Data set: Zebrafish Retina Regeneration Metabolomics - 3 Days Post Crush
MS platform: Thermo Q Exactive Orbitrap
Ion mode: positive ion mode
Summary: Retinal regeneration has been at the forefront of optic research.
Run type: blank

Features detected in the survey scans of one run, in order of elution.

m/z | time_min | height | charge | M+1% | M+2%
219.113 | 9.63 | 3.2e4 | - | - | -
80.050 | 9.63 | 2.8e4 | - | - | -
234.170 | 9.64 | 4.5e4 | - | - | -
205.158 | 9.64 | 2.5e4 | - | - | -
308.279 | 9.66 | 3.6e4 | - | - | -
150.076 | 9.66 | 3.2e4 | - | - | -
236.172 | 9.66 | 2.9e4 | - | - | -
141.127 | 9.69 | 2.9e4 | - | - | -
148.112 | 9.69 | 2.8e4 | - | - | -
157.170 | 9.69 | 2.8e4 | - | - | -
154.122 | 9.69 | 2.7e4 | - | - | -
240.963 | 9.71 | 3.7e4 | - | - | -
236.073 | 9.71 | 3.4e4 | - | - | -
354.876 | 9.71 | 3.3e4 | - | - | -
115.088 | 9.71 | 3.2e4 | - | - | -
413.265 | 9.71 | 2.8e4 | - | - | -
135.104 | 9.71 | 2.8e4 | - | - | -
147.162 | 9.73 | 3.1e4 | - | - | -
81.045 | 9.73 | 2.7e4 | - | - | -
206.055 | 9.73 | 2.2e4 | - | - | -
316.887 | 9.75 | 3.2e4 | - | - | -
97.969 | 9.75 | 2.6e4 | - | - | -
370.841 | 9.75 | 2.5e4 | - | - | -
127.075 | 9.76 | 6.3e4 | - | - | -
110.009 | 9.76 | 3.6e4 | - | - | -
236.912 | 9.76 | 3.2e4 | - | - | -
403.304 | 9.76 | 2.5e4 | - | - | -
174.992 | 9.76 | 2.4e4 | - | - | -
286.854 | 9.78 | 3.4e4 | - | - | -
145.954 | 9.78 | 3.3e4 | - | - | -
123.044 | 9.78 | 3.3e4 | - | - | -
278.917 | 9.78 | 3.0e4 | - | - | -
151.949 | 9.78 | 2.8e4 | - | - | -
111.055 | 9.78 | 2.8e4 | - | - | -
328.915 | 9.78 | 2.8e4 | - | - | -
142.086 | 9.78 | 2.4e4 | - | - | -
110.071 | 9.78 | 2.4e4 | - | - | -
100.932 | 9.78 | 2.1e4 | - | - | -
289.292 | 9.80 | 3.8e4 | - | - | -
108.045 | 9.80 | 3.2e4 | - | - | -
180.159 | 9.80 | 2.9e4 | - | - | -
162.058 | 9.80 | 2.9e4 | - | - | -
229.674 | 9.82 | 2.8e4 | - | - | -
144.102 | 9.82 | 2.6e4 | - | - | -
251.200 | 9.82 | 2.4e4 | - | - | -
137.096 | 9.83 | 3.0e4 | - | - | -
253.216 | 9.83 | 2.3e4 | - | - | -
199.975 | 9.85 | 3.5e4 | - | - | -
418.879 | 9.85 | 2.5e4 | - | - | -
172.977 | 9.87 | 2.8e4 | - | - | -
227.127 | 9.87 | 2.4e4 | - | - | -
283.224 | 9.89 | 2.8e4 | - | - | -
90.055 | 9.89 | 2.7e4 | - | - | -
314.930 | 9.90 | 3.0e4 | - | - | -
264.938 | 9.90 | 3.0e4 | - | - | -
80.050 | 9.90 | 2.8e4 | - | - | -
125.032 | 9.90 | 2.7e4 | - | - | -
246.943 | 9.92 | 2.9e4 | - | - | -
161.107 | 9.94 | 3.0e4 | - | - | -
248.965 | 9.94 | 2.9e4 | - | - | -
283.263 | 9.94 | 2.8e4 | - | - | -
210.133 | 9.94 | 2.6e4 | - | - | -
148.112 | 9.94 | 2.3e4 | - | - | -
205.158 | 9.94 | 2.2e4 | - | - | -
136.106 | 9.96 | 3.4e4 | - | - | -
166.107 | 9.96 | 2.4e4 | - | - | -
403.305 | 9.97 | 2.6e4 | - | - | -
109.065 | 9.99 | 2.4e4 | - | - | -
174.196 | 10.01 | 2.8e4 | - | - | -
115.088 | 10.03 | 3.4e4 | - | - | -
174.112 | 10.03 | 2.9e4 | - | - | -
251.200 | 10.03 | 2.9e4 | - | - | -
226.900 | 10.03 | 2.8e4 | - | - | -
198.004 | 10.04 | 6.2e4 | - | - | -
137.115 | 10.04 | 2.7e4 | - | - | -
97.969 | 10.04 | 2.4e4 | - | - | -
162.058 | 10.06 | 2.8e4 | - | - | -
81.045 | 10.06 | 2.2e4 | - | - | -
162.007 | 10.08 | 2.3e4 | - | - | -
196.126 | 10.11 | 2.9e4 | - | - | -
157.170 | 10.11 | 2.4e4 | - | - | -
229.674 | 10.17 | 3.7e4 | - | - | -
104.071 | 10.17 | 3.2e4 | - | - | -
308.242 | 10.17 | 2.6e4 | - | - | -
136.076 | 10.18 | 2.9e4 | - | - | -
217.112 | 10.18 | 2.8e4 | - | - | -
85.076 | 10.18 | 2.8e4 | - | - | -
187.096 | 10.18 | 2.6e4 | - | - | -
108.045 | 10.20 | 3.1e4 | - | - | -
418.879 | 10.20 | 2.4e4 | - | - | -
206.138 | 10.22 | 6.4e4 | - | - | -
323.931 | 10.24 | 3.2e4 | - | - | -
129.054 | 10.24 | 3.0e4 | - | - | -
221.138 | 10.24 | 2.7e4 | - | - | -
316.887 | 10.25 | 3.0e4 | - | - | -
110.009 | 10.25 | 3.0e4 | - | - | -
186.986 | 10.25 | 2.2e4 | - | - | -
179.063 | 10.27 | 3.1e4 | - | - | -
152.016 | 10.29 | 2.6e4 | - | - | -
85.065 | 10.29 | 2.4e4 | - | - | -
202.143 | 10.31 | 2.8e4 | - | - | -
174.992 | 10.31 | 2.7e4 | - | - | -
195.065 | 10.31 | 2.6e4 | - | - | -
304.284 | 10.32 | 3.2e4 | - | - | -
199.039 | 10.32 | 3.1e4 | - | - | -
110.060 | 10.32 | 2.7e4 | - | - | -
187.096 | 10.32 | 2.7e4 | - | - | -
187.126 | 10.32 | 2.3e4 | - | - | -
142.086 | 10.32 | 2.2e4 | - | - | -
227.126 | 10.32 | 2.2e4 | - | - | -
88.040 | 10.34 | 3.6e4 | - | - | -
326.908 | 10.34 | 2.9e4 | - | - | -
131.070 | 10.34 | 2.7e4 | - | - | -
140.961 | 10.34 | 2.6e4 | - | - | -
151.131 | 10.34 | 2.6e4 | - | - | -
115.088 | 10.36 | 3.5e4 | - | - | -
403.304 | 10.36 | 3.1e4 | - | - | -
283.263 | 10.38 | 3.2e4 | - | - | -
85.085 | 10.38 | 2.9e4 | - | - | -
196.126 | 10.38 | 2.3e4 | - | - | -
308.242 | 10.38 | 2.3e4 | - | - | -
129.029 | 10.38 | 2.3e4 | - | - | -
198.004 | 10.39 | 5.2e4 | - | - | -
272.185 | 10.39 | 5.0e4 | - | - | -
174.196 | 10.39 | 2.3e4 | - | - | -
229.674 | 10.43 | 3.3e4 | - | - | -
123.044 | 10.43 | 3.0e4 | - | - | -
99.056 | 10.45 | 3.4e4 | - | - | -
144.102 | 10.45 | 2.6e4 | - | - | -
264.938 | 10.46 | 2.9e4 | - | - | -
328.915 | 10.46 | 2.3e4 | - | - | -
181.988 | 10.46 | 2.2e4 | - | - | -
186.993 | 10.48 | 2.2e4 | - | - | -
174.084 | 10.50 | 2.9e4 | - | - | -
109.065 | 10.50 | 2.7e4 | - | - | -
114.948 | 10.50 | 2.7e4 | - | - | -
90.055 | 10.50 | 2.4e4 | - | - | -
269.247 | 10.51 | 2.3e4 | - | - | -
204.123 | 10.51 | 2.2e4 | - | - | -
318.909 | 10.53 | 4.0e4 | - | - | -
253.216 | 10.53 | 2.9e4 | - | - | -
624.235 | 10.55 | 2.4e4 | - | - | -
174.112 | 10.57 | 2.5e4 | - | - | -
110.060 | 10.57 | 2.4e4 | - | - | -
108.074 | 10.57 | 2.4e4 | - | - | -
227.127 | 10.58 | 2.5e4 | - | - | -
136.106 | 10.58 | 2.3e4 | - | - | -
143.070 | 10.60 | 2.9e4 | - | - | -
195.065 | 10.60 | 2.5e4 | - | - | -
366.864 | 10.62 | 5.9e4 | - | - | -
416.846 | 10.62 | 3.7e4 | - | - | -
217.112 | 10.62 | 2.9e4 | - | - | -
148.112 | 10.62 | 2.7e4 | - | - | -
140.961 | 10.62 | 2.5e4 | - | - | -
296.970 | 10.62 | 2.5e4 | - | - | -
316.320 | 10.64 | 6.5e4 | - | - | -
85.065 | 10.64 | 2.7e4 | - | - | -
177.127 | 10.64 | 2.6e4 | - | - | -
350.326 | 10.64 | 2.5e4 | - | - | -
205.003 | 10.64 | 2.4e4 | - | - | -
219.047 | 10.64 | 2.4e4 | - | - | -
128.019 | 10.64 | 2.3e4 | - | - | -
100.932 | 10.64 | 2.3e4 | - | - | -
348.859 | 10.65 | 3.7e4 | - | - | -
286.854 | 10.65 | 2.8e4 | - | - | -
370.841 | 10.65 | 2.6e4 | - | - | -
193.107 | 10.65 | 2.6e4 | - | - | -
174.196 | 10.67 | 2.8e4 | - | - | -
290.886 | 10.69 | 3.1e4 | - | - | -
220.890 | 10.72 | 4.3e4 | - | - | -
115.088 | 10.72 | 4.1e4 | - | - | -
150.091 | 10.72 | 2.8e4 | - | - | -
166.107 | 10.72 | 2.7e4 | - | - | -
196.126 | 10.72 | 2.6e4 | - | - | -
418.879 | 10.72 | 2.5e4 | - | - | -
148.097 | 10.72 | 2.4e4 | - | - | -
305.899 | 10.74 | 3.7e4 | - | - | -
145.122 | 10.74 | 3.6e4 | - | - | -
137.096 | 10.74 | 2.5e4 | - | - | -
131.070 | 10.76 | 2.8e4 | - | - | -
184.973 | 10.76 | 2.7e4 | - | - | -
125.032 | 10.76 | 2.4e4 | - | - | -
81.018 | 10.78 | 3.7e4 | - | - | -
205.158 | 10.78 | 2.9e4 | - | - | -
228.019 | 10.79 | 2.6e4 | - | - | -
171.005 | 10.79 | 2.3e4 | - | - | -
110.060 | 10.81 | 3.1e4 | - | - | -
156.063 | 10.83 | 3.5e4 | - | - | -
168.919 | 10.85 | 6.7e4 | - | - | -
182.902 | 10.85 | 6.6e4 | - | - | -
174.112 | 10.85 | 2.6e4 | - | - | -
174.084 | 10.85 | 2.2e4 | - | - | -
104.071 | 10.86 | 3.2e4 | - | - | -
177.127 | 10.86 | 2.5e4 | - | - | -
187.126 | 10.88 | 2.9e4 | - | - | -
183.993 | 10.88 | 2.9e4 | - | - | -
157.974 | 10.90 | 4.8e4 | - | - | -
198.004 | 10.92 | 4.7e4 | - | - | -
142.086 | 10.92 | 2.8e4 | - | - | -
269.247 | 10.92 | 2.5e4 | - | - | -
90.055 | 10.92 | 2.1e4 | - | - | -
156.977 | 10.93 | 4.1e4 | - | - | -
85.076 | 10.93 | 3.1e4 | - | - | -
108.074 | 10.93 | 2.6e4 | - | - | -
376.858 | 10.95 | 3.7e4 | - | - | -
262.945 | 10.95 | 3.0e4 | - | - | -
150.076 | 10.95 | 2.3e4 | - | - | -
356.909 | 10.97 | 4.5e4 | - | - | -
169.158 | 10.97 | 2.9e4 | - | - | -
131.962 | 10.97 | 2.6e4 | - | - | -
111.092 | 10.97 | 2.5e4 | - | - | -
179.091 | 10.97 | 2.4e4 | - | - | -
209.946 | 10.99 | 7.8e4 | - | - | -
242.872 | 10.99 | 3.2e4 | - | - | -
217.112 | 10.99 | 3.1e4 | - | - | -
174.992 | 10.99 | 2.7e4 | - | - | -
108.056 | 10.99 | 2.3e4 | - | - | -
159.065 | 11.00 | 2.6e4 | - | - | -
305.911 | 11.00 | 2.5e4 | - | - | -
205.158 | 11.02 | 2.7e4 | - | - | -
332.330 | 11.04 | 2.4e4 | - | - | -
121.028 | 11.04 | 2.3e4 | - | - | -
308.871 | 11.06 | 4.0e4 | - | - | -
165.127 | 11.06 | 2.9e4 | - | - | -
232.917 | 11.06 | 2.7e4 | - | - | -
108.074 | 11.06 | 2.5e4 | - | - | -
350.326 | 11.06 | 2.5e4 | - | - | -
624.235 | 11.06 | 2.4e4 | - | - | -
360.362 | 11.07 | 2.7e4 | - | - | -
201.148 | 11.07 | 2.7e4 | - | - | -
610.183 | 11.07 | 2.3e4 | - | - | -
307.892 | 11.09 | 3.8e4 | - | - | -
216.922 | 11.09 | 3.2e4 | - | - | -
111.055 | 11.09 | 3.0e4 | - | - | -
172.058 | 11.09 | 2.2e4 | - | - | -
239.905 | 11.11 | 3.0e4 | - | - | -
186.986 | 11.11 | 2.8e4 | - | - | -
174.112 | 11.11 | 2.7e4 | - | - | -
156.102 | 11.13 | 2.6e4 | - | - | -
175.096 | 11.13 | 2.1e4 | - | - | -
121.065 | 11.14 | 2.2e4 | - | - | -
125.032 | 11.14 | 2.0e4 | - | - | -
278.917 | 11.16 | 5.7e4 | - | - | -
131.070 | 11.16 | 2.8e4 | - | - | -
130.055 | 11.18 | 3.5e4 | - | - | -
236.172 | 11.18 | 3.1e4 | - | - | -
248.230 | 11.18 | 2.4e4 | - | - | -
399.250 | 11.18 | 2.1e4 | - | - | -
354.876 | 11.20 | 6.7e4 | - | - | -
258.894 | 11.21 | 5.8e4 | - | - | -
227.009 | 11.21 | 5.4e4 | - | - | -
268.961 | 11.21 | 3.0e4 | - | - | -
151.131 | 11.21 | 2.9e4 | - | - | -
286.889 | 11.23 | 6.5e4 | - | - | -
137.115 | 11.23 | 3.2e4 | - | - | -
251.200 | 11.23 | 2.6e4 | - | - | -
318.860 | 11.25 | 3.1e4 | - | - | -
162.127 | 11.25 | 2.9e4 | - | - | -
269.247 | 11.25 | 2.3e4 | - | - | -
204.019 | 11.27 | 2.3e4 | - | - | -
131.162 | 11.28 | 3.4e4 | - | - | -
196.126 | 11.28 | 2.6e4 | - | - | -
243.941 | 11.30 | 3.7e4 | - | - | -
135.003 | 11.30 | 2.9e4 | - | - | -
150.091 | 11.30 | 2.4e4 | - | - | -
142.086 | 11.30 | 2.1e4 | - | - | -
218.936 | 11.32 | 4.2e4 | - | - | -
619.526 | 11.34 | 3.4e4 | - | - | -
139.988 | 11.34 | 2.7e4 | - | - | -
172.058 | 11.34 | 2.3e4 | - | - | -
122.099 | 11.34 | 2.0e4 | - | - | -
278.903 | 11.35 | 7.0e4 | - | - | -
236.998 | 11.35 | 3.0e4 | - | - | -
202.143 | 11.35 | 2.5e4 | - | - | -
118.972 | 11.37 | 3.5e4 | - | - | -
300.884 | 11.37 | 2.5e4 | - | - | -
242.284 | 11.37 | 2.3e4 | - | - | -
160.097 | 11.37 | 2.0e4 | - | - | -
104.071 | 11.39 | 2.3e4 | - | - | -
136.076 | 11.40 | 2.4e4 | - | - | -
175.954 | 11.42 | 3.7e4 | - | - | -
228.019 | 11.42 | 2.6e4 | - | - | -
285.298 | 11.42 | 2.2e4 | - | - | -
327.077 | 11.44 | 2.3e4 | - | - | -
647.557 | 11.46 | 3.7e4 | - | - | -
285.952 | 11.46 | 2.8e4 | - | - | -
198.185 | 11.46 | 2.0e4 | - | - | -
80.948 | 11.47 | 7.0e4 | - | - | -
129.987 | 11.47 | 4.7e4 | - | - | -
202.973 | 11.47 | 3.3e4 | - | - | -
263.930 | 11.47 | 2.7e4 | - | - | -
236.912 | 11.51 | 7.3e4 | - | - | -
82.945 | 11.51 | 3.2e4 | - | - | -
211.205 | 11.51 | 2.0e4 | - | - | -
200.974 | 11.56 | 8.0e4 | - | - | -
268.888 | 11.56 | 2.6e4 | - | - | -
115.131 | 11.56 | 2.0e4 | - | - | -
162.907 | 11.58 | 7.0e4 | - | - | -
108.045 | 11.58 | 3.1e4 | - | - | -
151.075 | 11.58 | 2.9e4 | - | - | -
109.065 | 11.58 | 2.8e4 | - | - | -
90.063 | 11.58 | 2.6e4 | - | - | -
85.065 | 11.60 | 4.6e4 | - | - | -
203.106 | 11.60 | 2.5e4 | - | - | -
235.205 | 11.61 | 6.4e4 | - | - | -
848.768 | 11.61 | 6.3e4 | - | - | -
879.740 | 11.61 | 4.8e4 | - | - | -
204.138 | 11.61 | 3.9e4 | - | - | -
123.044 | 11.61 | 3.9e4 | - | - | -
900.799 | 11.61 | 3.5e4 | - | - | -
162.058 | 11.61 | 2.8e4 | - | - | -
174.084 | 11.61 | 2.7e4 | - | - | -
70.066 | 11.63 | 7.7e4 | - | - | -
121.065 | 11.63 | 6.9e4 | - | - | -
874.784 | 11.63 | 6.6e4 | 1 | 58 | -
183.080 | 11.63 | 5.2e4 | - | - | -
107.049 | 11.63 | 4.1e4 | - | - | -
75.045 | 11.63 | 3.6e4 | - | - | -
183.174 | 11.63 | 3.4e4 | - | - | -
254.183 | 11.63 | 2.8e4 | - | - | -
217.112 | 11.63 | 2.8e4 | - | - | -
137.060 | 11.63 | 2.7e4 | - | - | -
211.133 | 11.63 | 2.1e4 | - | - | -
85.078 | 11.65 | 4.9e4 | - | - | -
217.158 | 11.65 | 4.2e4 | - | - | -
199.096 | 11.65 | 4.1e4 | - | - | -
163.123 | 11.65 | 3.6e4 | - | - | -
177.163 | 11.65 | 3.4e4 | - | - | -
81.045 | 11.65 | 3.0e4 | - | - | -
93.070 | 11.65 | 2.4e4 | - | - | -
229.216 | 11.65 | 2.2e4 | - | - | -
101.096 | 11.67 | 7.9e4 | - | - | -
876.800 | 11.67 | 6.3e4 | 1 | 52 | -
403.305 | 11.67 | 4.5e4 | - | - | -
298.081 | 11.67 | 4.3e4 | - | - | -
99.044 | 11.67 | 4.0e4 | - | - | -
121.028 | 11.67 | 3.3e4 | - | - | -
97.102 | 11.67 | 3.2e4 | - | - | -
149.096 | 11.67 | 2.9e4 | - | - | -
299.061 | 11.67 | 2.6e4 | - | - | -
71.050 | 11.67 | 2.6e4 | - | - | -
90.055 | 11.67 | 2.2e4 | - | - | -
197.190 | 11.67 | 2.1e4 | - | - | -
850.784 | 11.68 | 4.1e4 | - | - | -
217.102 | 11.68 | 4.0e4 | - | - | -
115.112 | 11.68 | 3.9e4 | - | - | -
87.081 | 11.68 | 3.6e4 | - | - | -
246.906 | 11.68 | 3.5e4 | - | - | -
116.032 | 11.68 | 3.0e4 | - | - | -
153.054 | 11.68 | 2.6e4 | - | - | -
211.205 | 11.68 | 2.6e4 | - | - | -
251.164 | 11.68 | 2.5e4 | - | - | -
137.096 | 11.70 | 3.2e4 | - | - | -
219.113 | 11.70 | 2.9e4 | - | - | -
327.077 | 11.70 | 2.7e4 | - | - | -
103.039 | 11.70 | 2.5e4 | - | - | -
227.127 | 11.72 | 2.3e4 | - | - | -
196.169 | 11.72 | 2.3e4 | - | - | -
186.008 | 11.74 | 3.2e4 | - | - | -
150.076 | 11.74 | 2.1e4 | - | - | -
145.133 | 11.75 | 3.0e4 | - | - | -
293.195 | 11.75 | 2.3e4 | - | - | -
213.148 | 11.77 | 4.0e4 | - | - | -
256.263 | 11.77 | 3.4e4 | - | - | -
187.096 | 11.77 | 2.8e4 | - | - | -
254.211 | 11.77 | 2.2e4 | - | - | -
570.456 | 11.77 | 2.2e4 | - | - | -
200.201 | 11.79 | 3.2e4 | - | - | -
282.279 | 11.79 | 3.1e4 | - | - | -
206.138 | 11.79 | 3.1e4 | - | - | -
237.225 | 11.79 | 2.7e4 | - | - | -
179.143 | 11.79 | 2.6e4 | - | - | -
227.164 | 11.81 | 3.9e4 | - | - | -
167.034 | 11.81 | 3.1e4 | - | - | -
214.188 | 11.81 | 2.7e4 | - | - | -
248.230 | 11.81 | 2.6e4 | - | - | -
116.096 | 11.81 | 2.5e4 | - | - | -
241.179 | 11.81 | 2.4e4 | - | - | -
115.131 | 11.82 | 2.5e4 | - | - | -
338.229 | 11.82 | 2.2e4 | - | - | -
269.211 | 11.84 | 2.5e4 | - | - | -
224.149 | 11.84 | 2.5e4 | - | - | -
610.183 | 11.86 | 3.3e4 | - | - | -
269.247 | 11.88 | 3.0e4 | - | - | -
424.362 | 11.88 | 2.7e4 | - | - | -
371.315 | 11.89 | 2.3e4 | - | - | -
185.117 | 11.91 | 5.6e4 | - | - | -
199.096 | 11.91 | 3.8e4 | - | - | -
165.127 | 11.91 | 3.1e4 | - | - | -
197.980 | 11.91 | 2.7e4 | - | - | -
90.063 | 11.91 | 2.6e4 | - | - | -
136.076 | 11.91 | 2.5e4 | - | - | -
150.091 | 11.93 | 3.6e4 | - | - | -
293.195 | 11.93 | 2.9e4 | - | - | -
114.094 | 11.95 | 7.5e4 | - | - | -
269.174 | 11.96 | 3.0e4 | - | - | -
239.200 | 11.96 | 2.6e4 | - | - | -
167.034 | 11.96 | 2.2e4 | - | - | -
124.039 | 11.98 | 3.4e4 | - | - | -
88.040 | 11.98 | 3.2e4 | - | - | -
